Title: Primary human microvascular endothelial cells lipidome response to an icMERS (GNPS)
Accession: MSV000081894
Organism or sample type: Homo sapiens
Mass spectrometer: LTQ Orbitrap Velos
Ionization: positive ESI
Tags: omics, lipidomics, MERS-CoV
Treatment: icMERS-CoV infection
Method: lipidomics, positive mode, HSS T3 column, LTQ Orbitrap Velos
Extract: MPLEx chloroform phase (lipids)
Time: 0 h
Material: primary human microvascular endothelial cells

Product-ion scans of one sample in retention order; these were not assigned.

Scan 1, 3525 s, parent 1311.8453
566.7269 7
744.7155 3
746.7228 100
772.7045 21
774.7164 4
788.6969 49
928.8449 6
1091.0094 6
1149.9703 5
1271.0743 3
1293.9628 13

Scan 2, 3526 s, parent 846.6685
184.1219 34
580.4830 4
659.8156 4
660.8475 6
661.7336 63
705.6839 100
787.6841 12
788.8231 24
828.8924 3

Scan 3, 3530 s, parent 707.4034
184.1125 6
322.0663 30
333.3268 24
351.3658 100
566.6302 7
688.9442 6
690.2560 74

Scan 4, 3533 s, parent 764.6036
184.0592 100
185.0713 28
186.0798 11
378.3122 7

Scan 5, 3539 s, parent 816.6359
184.0403 100
185.0467 26
186.0478 12
773.5457 3

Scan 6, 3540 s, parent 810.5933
146.9815 100
184.0730 79
440.4817 4
467.2523 5
605.5490 49
627.5302 60
751.5234 14
810.5959 4

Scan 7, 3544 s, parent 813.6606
184.0530 100
185.0526 15
186.1003 4
795.7637 13

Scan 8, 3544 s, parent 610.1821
147.0654 16
149.0446 52
167.0550 6
221.0840 76
225.0426 8
239.0945 24
266.9986 50
281.0506 56
285.0091 99
299.0612 40
326.9652 12
339.0382 4
341.0168 4
344.9760 15
355.0694 100
400.9841 47
415.0357 8
418.9946 14

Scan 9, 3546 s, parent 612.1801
149.0446 25
221.0840 42
222.0841 13
223.0806 16
239.0945 13
266.9988 12
281.0506 20
283.0477 17
285.0091 27
286.0093 11
287.0059 19
299.0615 16
301.0584 11
355.0695 61
356.0701 38
357.0669 100
402.9821 19
417.0340 13

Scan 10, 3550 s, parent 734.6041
184.1079 100
294.3397 24

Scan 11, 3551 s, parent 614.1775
149.0445 19
221.0842 23
222.0842 12
223.0802 20
241.0914 8
268.9958 9
283.0471 17
285.0099 8
287.0063 20
301.0579 12
355.0695 20
356.0701 21
357.0669 100
358.0671 42
359.0646 57
402.9821 10
404.9791 13
417.0324 10

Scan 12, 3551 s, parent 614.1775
221.0752 4
223.1730 3
283.0356 4
355.0885 18
356.1227 26
357.0927 100
358.0961 48
359.0471 63
373.1779 6
375.1165 3
581.1955 12
597.0857 12

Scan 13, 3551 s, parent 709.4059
266.2981 8
294.3535 5
322.0553 19
323.0843 16
324.0994 24
351.4214 66
352.3771 43
353.4054 47
585.7596 3
608.4730 4
653.6896 9
664.4788 43
665.4969 4
674.4999 7
690.5720 10
691.7098 49
692.4951 100

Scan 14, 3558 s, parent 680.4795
623.4817 16
624.4738 65
661.8133 4
662.8304 36
663.5579 100

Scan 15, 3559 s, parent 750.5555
184.1116 9
185.1111 4
361.3345 10
364.3989 57
386.3710 5
387.3016 6
390.4073 40
606.6850 5
607.7227 37
608.6606 38
609.6410 100
627.6548 11
651.7488 6
663.5478 55
664.5800 7
707.6940 30
714.6027 4
732.5862 18

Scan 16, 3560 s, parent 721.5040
184.0772 48
185.1107 7
579.6647 7
580.7153 16
581.6274 100
663.5611 51
704.7816 3
705.7138 5

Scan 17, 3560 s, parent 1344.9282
579.5311 15
663.4797 8
664.5338 26
665.3934 6
761.6147 8
788.7064 12
789.5089 5
1061.1187 15
1143.1080 6
1183.7378 11
1257.0656 15
1326.4510 14
1327.4940 100
1328.2185 6

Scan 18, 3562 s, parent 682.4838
360.3538 4
372.3434 4
399.4915 4
401.4840 4
411.4584 6
514.5497 5
549.5225 8
552.8605 4
619.4441 4
622.6284 4
625.4762 5
637.6063 4
639.4566 4
646.6656 6
664.8526 29
665.5665 100
666.3951 9
674.1667 4

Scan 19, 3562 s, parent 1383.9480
383.4597 12
579.5516 10
641.9091 8
760.7155 22
790.4861 10
799.5408 8
814.7971 9
815.7292 100
816.6036 32
817.7092 6
997.9446 19
1026.9539 6
1126.8921 11
1347.8112 5

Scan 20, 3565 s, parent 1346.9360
552.5013 5
638.7839 7
639.7752 19
641.8459 5
656.6858 33
657.7559 50
666.5836 9
762.7493 8
790.5959 3
819.5727 17
980.8400 18
981.8204 43
1143.2546 32
1144.0131 100
1184.9164 6
1202.2847 4
1329.1310 5
1330.0835 4

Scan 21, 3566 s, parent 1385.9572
310.2377 5
551.4287 6
562.3478 4
605.6987 4
712.7493 5
816.6511 7
824.9265 8
1020.8997 45
1021.8951 36
1182.9430 100
1183.8125 17
1184.7238 8
1296.0299 8

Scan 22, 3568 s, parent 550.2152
95.0850 4
147.0653 9
149.0446 30
167.0552 3
207.0321 12
221.0839 100
225.0425 31
239.0944 30
264.2680 20
265.2713 21
281.0505 23
282.2786 4
283.2820 4
295.1025 32
299.0610 15
355.0695 10
369.1212 27

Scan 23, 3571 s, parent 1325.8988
383.1694 3
439.2131 7
440.2872 5
495.2978 17
496.3079 22
497.3633 9
551.2726 16
552.3107 21
553.4263 7
607.4289 19
608.4087 28
609.4656 15
663.4670 52
664.4565 100
665.4616 44

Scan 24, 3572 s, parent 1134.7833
612.7283 4
630.6738 52
648.6297 16
792.7297 6
810.8088 5
954.8200 16
972.7069 16
1116.8591 100

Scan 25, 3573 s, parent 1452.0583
605.5554 17
606.7119 86
610.7988 11
630.8685 17
656.6479 11
704.6547 55
706.7042 54
728.8136 21
746.6873 21
747.5667 100
812.7281 15
814.8375 27
843.7897 30
866.7716 24
1049.7375 25
1316.6127 25
1393.0101 19
1434.3749 21

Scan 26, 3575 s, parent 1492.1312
605.5878 100
745.9890 12
746.6538 60

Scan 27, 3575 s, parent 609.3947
440.2072 8
441.2070 10
495.2631 5
496.2684 48
497.2714 100
552.3320 14
553.3343 73
609.3969 16

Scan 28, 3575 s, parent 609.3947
221.1204 4
281.1019 4
355.1203 84
371.1561 5
496.3764 4
497.3465 7
552.4919 27
553.4100 100
577.1572 4

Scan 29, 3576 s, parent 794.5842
132.1382 34
164.0082 6
184.0732 100
653.5485 27

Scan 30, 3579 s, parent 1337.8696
648.8765 10
652.5797 6
725.4085 4
766.5511 6
771.6777 8
814.7604 7
969.7856 5
971.7369 17
972.9492 9
1022.8712 5
1085.2583 5
1117.0322 29
1133.0756 4
1134.9685 13
1218.1851 5
1294.9059 4
1319.7330 25
1337.8572 100
